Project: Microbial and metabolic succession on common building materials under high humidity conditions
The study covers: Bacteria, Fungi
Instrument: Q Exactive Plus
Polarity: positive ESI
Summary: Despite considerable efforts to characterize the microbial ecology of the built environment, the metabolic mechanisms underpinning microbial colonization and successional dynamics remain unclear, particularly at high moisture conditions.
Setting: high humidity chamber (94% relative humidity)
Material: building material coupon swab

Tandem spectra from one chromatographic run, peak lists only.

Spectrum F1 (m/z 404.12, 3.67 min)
strong (>30%): 149.0468 151.0260 304.9745 360.2418 361.2437
medium (5-30%): 69.0351 97.0303 132.9604 150.0467 151.0439 152.0265 167.0581 169.0378 170.9159 212.9277 305.9775 362.2431
weak (<5%): 57.0714 66.8902 72.8821 77.0517 89.9759 98.9770 112.0525 113.8780 128.9652 136.9332 153.0229 154.9432 158.9765 168.0584 226.9440 299.0003

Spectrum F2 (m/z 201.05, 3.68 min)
strong (>30%): 88.0772 98.9769 98.9859 108.0461 136.9328 154.9433
medium (5-30%): 55.0557 67.0559 69.0351 69.0714 70.0669 72.8799 74.0615 84.0462 102.0931 113.8771 131.9927 172.9540 175.0801 178.1262 181.8783

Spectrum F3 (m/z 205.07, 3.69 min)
strong (>30%): 85.0302
medium (5-30%): 60.0822 63.9158 72.8806 81.0607 89.9764 96.8715 113.8777 136.9328 149.0255 154.9444

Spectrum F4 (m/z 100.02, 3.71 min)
strong (>30%): 69.0352
medium (5-30%): 53.0400 55.0558 71.0507 81.0718 83.0872 89.9762
weak (<5%): 59.0508 61.9947 66.9465 81.0479 98.0779

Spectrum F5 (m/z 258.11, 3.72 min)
strong (>30%): 104.1088
medium (5-30%): 60.0825 86.0982 125.0016 184.0762 258.1140

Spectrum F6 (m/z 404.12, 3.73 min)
strong (>30%): 97.0302 98.9859 149.0469 150.0463 151.0263 360.2412 361.2414
medium (5-30%): 57.0350 69.0351 112.0527 136.9331 151.0439 152.0264 154.9435 167.0576 170.9171 173.0235 210.9712 212.9277 304.9745 362.2431
weak (<5%): 80.9453 84.0827 89.9779 113.8703 153.0237 169.0365 170.9762 175.0852 228.9814 287.2722

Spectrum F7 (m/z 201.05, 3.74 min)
strong (>30%): 69.0353 88.0774 98.9860 102.0930 108.0462 136.9329 154.9437 172.9544
medium (5-30%): 55.0557 56.9663 57.0713 67.0558 69.0714 70.0667 71.0872 73.0299 74.0618 79.0559 80.0512 81.0353 81.0715 83.0507 83.0871 84.0460 84.9614 85.0300 91.0559 95.0873 97.0300 98.9771 104.1086 105.0721 127.0173 156.9870 158.9991 184.0658

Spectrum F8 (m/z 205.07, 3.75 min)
strong (>30%): 85.0302 149.0255
medium (5-30%): 60.0824 113.8762 136.9331 154.9445
weak (<5%): 86.0336

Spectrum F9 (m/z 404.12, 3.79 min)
strong (>30%): 97.0302 98.9859 149.0468 151.0258 361.2424
medium (5-30%): 69.0351 70.0669 89.9759 112.0524 136.9332 150.0475 151.0442 152.0264 153.0229 154.9435 167.0579 169.0372 170.9165 172.9537 173.0238 196.8450 281.9177 304.9739 354.3292 360.2435 362.2434
weak (<5%): 55.9099 57.0351 62.9073 90.9760 113.8734 240.7234 276.0323

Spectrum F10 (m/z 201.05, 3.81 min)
strong (>30%): 57.0713 69.0350 69.0714 88.0773 98.9860 108.0463 136.9328 154.9433
medium (5-30%): 55.0558 56.9662 57.0349 67.0558 71.0507 74.0615 79.0559 80.0512 81.0355 81.0717 83.0510 83.0873 84.0459 85.0300 89.9763 95.0875 97.1030 98.9769 99.0457 101.0617 102.0928 104.1089 113.8752 127.0175 137.0256 158.9989 172.9544 184.0652

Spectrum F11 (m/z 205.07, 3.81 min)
strong (>30%): 85.0302 149.0253
medium (5-30%): 57.0713 60.0823 136.9332 205.0710
weak (<5%): 57.0352 58.0667 86.0336 154.9436

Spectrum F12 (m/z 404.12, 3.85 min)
strong (>30%): 97.0302 98.9859 112.0526 149.0469 151.0264
medium (5-30%): 69.0352 72.8747 81.0354 89.9725 113.8698 136.9331 150.0479 151.0438 152.0274 154.9440 173.0239 292.8971 310.0850 316.1412 360.2410 361.2439 389.0560 389.1046

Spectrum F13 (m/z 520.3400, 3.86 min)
strong (>30%): 73.0484 98.9860 137.0476
medium (5-30%): 56.9152 63.9062 72.8797 74.0978 81.0354 89.9745 104.1089 112.0531 149.0472 244.1454 281.0561 456.9721 480.1193

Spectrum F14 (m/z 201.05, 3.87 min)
strong (>30%): 57.0714 69.0352 69.0716 88.0776 98.9860 102.0933 108.0463 136.9330 154.9436 182.9760
medium (5-30%): 55.0558 57.0350 67.0558 70.0749 71.0872 72.8806 74.0617 79.0560 80.0512 81.0354 81.0716 83.0509 84.0462 85.0304 95.0873 97.0306 98.9771 99.0461 101.0617 104.1089 109.1037 111.0460 127.0179 164.9647 172.9553 184.0658

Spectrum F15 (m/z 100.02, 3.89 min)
strong (>30%): 69.0351
medium (5-30%): 55.0192 55.0557 70.0385 81.0714 83.0506 83.0870 89.9755
weak (<5%): 53.0399 54.0856 57.0408 72.8820 80.9558 81.0351

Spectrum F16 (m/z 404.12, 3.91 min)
strong (>30%): 97.0302 98.9859 112.0523 149.0467 150.0474 151.0258 360.2420
medium (5-30%): 69.0350 72.8800 136.9332 151.0433 152.0261 154.9431 167.0584 173.0233 361.2437 362.2417
weak (<5%): 53.0690 57.0352 69.0386 84.9269

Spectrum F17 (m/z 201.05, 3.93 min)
strong (>30%): 57.0712 69.0352 74.0616 88.0774 98.9859 102.0932 108.0462 136.9327 154.9435 182.9751
medium (5-30%): 55.0557 56.9662 57.0349 67.0557 69.0712 70.0666 71.0504 71.0871 72.8812 80.0509 81.0349 81.0713 83.0507 84.0460 85.0298 93.0586 95.0870 97.0664 104.1086 111.0457 116.1089 118.9224 127.0171 164.9644 172.9543 184.0649

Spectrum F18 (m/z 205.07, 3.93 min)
strong (>30%): 85.0302 149.0257
medium (5-30%): 60.0822 64.0870 72.8812 80.9276 113.8758 152.8808 158.8742 187.0824

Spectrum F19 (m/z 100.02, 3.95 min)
strong (>30%): 69.0352
medium (5-30%): 55.0556 83.0873 89.9734

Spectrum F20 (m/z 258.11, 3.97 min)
strong (>30%): 104.1087
medium (5-30%): 60.0825 86.0982 125.0016 184.0758 258.1128

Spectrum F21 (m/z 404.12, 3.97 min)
strong (>30%): 98.9860 112.0523 149.0468 151.0260
medium (5-30%): 97.0301 136.9328 150.0466 151.0442 152.0262 154.9443 167.0576 169.0367 250.8835 360.2409 361.2437 362.2444
weak (<5%): 69.0352 113.8769 153.0230 155.0274 170.9148

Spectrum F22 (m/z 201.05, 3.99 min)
strong (>30%): 98.9859 136.9328 182.9749
medium (5-30%): 57.0349 69.0351 69.0714 74.0617 80.0512 81.0715 88.0776 102.0935 104.1089 108.0459 127.0174 154.9431 164.9646 184.0666
weak (<5%): 55.0558 59.0504 70.0913 79.0559 81.1067 83.0511 85.0304 89.9775 95.0872 97.0427 127.1158 147.8917

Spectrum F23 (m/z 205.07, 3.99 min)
strong (>30%): 85.0302 149.0250
medium (5-30%): 57.0715 60.0822 72.8807 75.0306 89.9760 98.0041 102.9889 113.8763 136.9327 165.1909 198.8496
weak (<5%): 55.9389

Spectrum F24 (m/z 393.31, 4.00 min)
strong (>30%): 84.0459 98.9861 149.0255 152.0586
medium (5-30%): 64.0066 70.0668 72.8833 97.0303 104.1089 113.8766 130.0518 136.9330 147.0792 148.0621 150.0287 252.9521 283.0698

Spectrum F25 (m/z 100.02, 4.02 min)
strong (>30%): 69.0351
medium (5-30%): 55.0558 56.9426 67.0965 83.0506

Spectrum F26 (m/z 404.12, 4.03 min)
strong (>30%): 112.0524 149.0467 151.0257 360.2401 361.2438
medium (5-30%): 97.0302 98.9861 150.0471 151.0435 167.0577 219.0682 250.8846 362.2427
weak (<5%): 62.9101 69.0350 80.9084 84.0466 89.9746 113.8718 126.1283 136.9330 152.0261 154.9433 169.0536 175.8993 196.9497 341.3580

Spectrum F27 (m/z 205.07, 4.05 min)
strong (>30%): 85.0301 149.0252
medium (5-30%): 57.0714 60.0822 136.9325 205.0708
weak (<5%): 72.8804 113.8710 154.9435 179.1916

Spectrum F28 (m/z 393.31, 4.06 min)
strong (>30%): 152.0584
medium (5-30%): 84.0461 89.9778 97.0303 98.9860 113.8800 125.8696 130.0513 136.9329 149.0255 150.0289 153.0427 167.1026 263.8906 300.7321 378.9943
weak (<5%): 72.8821 74.0988 111.0132 155.9693

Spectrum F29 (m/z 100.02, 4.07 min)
strong (>30%): 69.0351
medium (5-30%): 53.0402 55.0558 59.0509 72.8803 72.9910 81.0715 83.0876 89.9742

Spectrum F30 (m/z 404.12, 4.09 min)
strong (>30%): 112.0524 149.0467
medium (5-30%): 97.0303 98.9859 150.0473 151.0261 151.0441 223.0368 360.2421 361.2412
weak (<5%): 81.0347 100.9902 104.1086 124.1327 136.9331 152.0260 167.0575 182.9754 250.8832 286.1704

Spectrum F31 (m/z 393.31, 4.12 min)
strong (>30%): 152.0584
medium (5-30%): 69.0463 72.8810 84.0456 89.9767 97.0302 98.9855 113.8765 136.9336 149.0254 150.0293 167.1021 182.9759 222.9087
weak (<5%): 75.0276 103.9473 153.0623 173.0062 271.8829

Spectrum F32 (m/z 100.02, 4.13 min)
strong (>30%): 69.0352
medium (5-30%): 53.0399 55.0558 59.0506 70.0385 71.0509 81.0716 83.0509 83.0872
weak (<5%): 55.0192 57.0349 58.0666 79.0559 81.0349 82.0749

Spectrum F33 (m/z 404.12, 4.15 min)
strong (>30%): 112.0523 149.0468 151.0262
medium (5-30%): 97.0302 98.9859 100.9904 150.0477 151.0443 152.0263 223.0369 360.2421 361.2422 362.2446
weak (<5%): 69.0353 72.8806 148.1297 167.0575 170.9164 260.0581

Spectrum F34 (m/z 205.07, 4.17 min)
strong (>30%): 85.0301 149.0252
medium (5-30%): 57.0714 60.0823 86.0336 121.0300 136.9333
weak (<5%): 113.8772 123.9803 175.1496 202.9084 205.0714

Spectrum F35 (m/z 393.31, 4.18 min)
strong (>30%): 149.0255 152.0586 167.1023
medium (5-30%): 69.0463 87.0523 97.0302 98.9861 104.1084 136.0638 136.9331 150.0292 153.0429 154.9431 182.9757 183.7857 199.0022 200.9870
weak (<5%): 78.9818 171.9709

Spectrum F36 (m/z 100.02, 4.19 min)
strong (>30%): 69.0350
medium (5-30%): 55.0556 56.9557 81.0717 83.0507

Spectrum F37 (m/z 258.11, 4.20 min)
strong (>30%): 104.1087
medium (5-30%): 60.0823 86.0981 125.0014 184.0759 258.1127

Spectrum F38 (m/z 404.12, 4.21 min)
strong (>30%): 112.0523 149.0470
medium (5-30%): 97.0301 98.9859 150.0474 151.0258 360.2401 361.2419 362.2410
weak (<5%): 80.9017 89.9749 95.0254 98.9914 126.0162 127.0184 151.0442 153.0228 169.0363 201.0537 223.0378 226.7815 327.1824

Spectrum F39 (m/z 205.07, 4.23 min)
strong (>30%): 85.0301 149.0252
medium (5-30%): 57.0714 60.0822
weak (<5%): 72.8817 113.8750 121.0301 170.0690 205.0712

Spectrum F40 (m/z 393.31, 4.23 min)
strong (>30%): 152.0586
medium (5-30%): 72.8806 81.0578 89.9780 97.0304 113.8752 128.1161 135.0324 136.0638 136.9337 149.0257 150.0285 167.1027 216.8870 302.8480 332.9315
weak (<5%): 57.0713 70.0664 81.0709
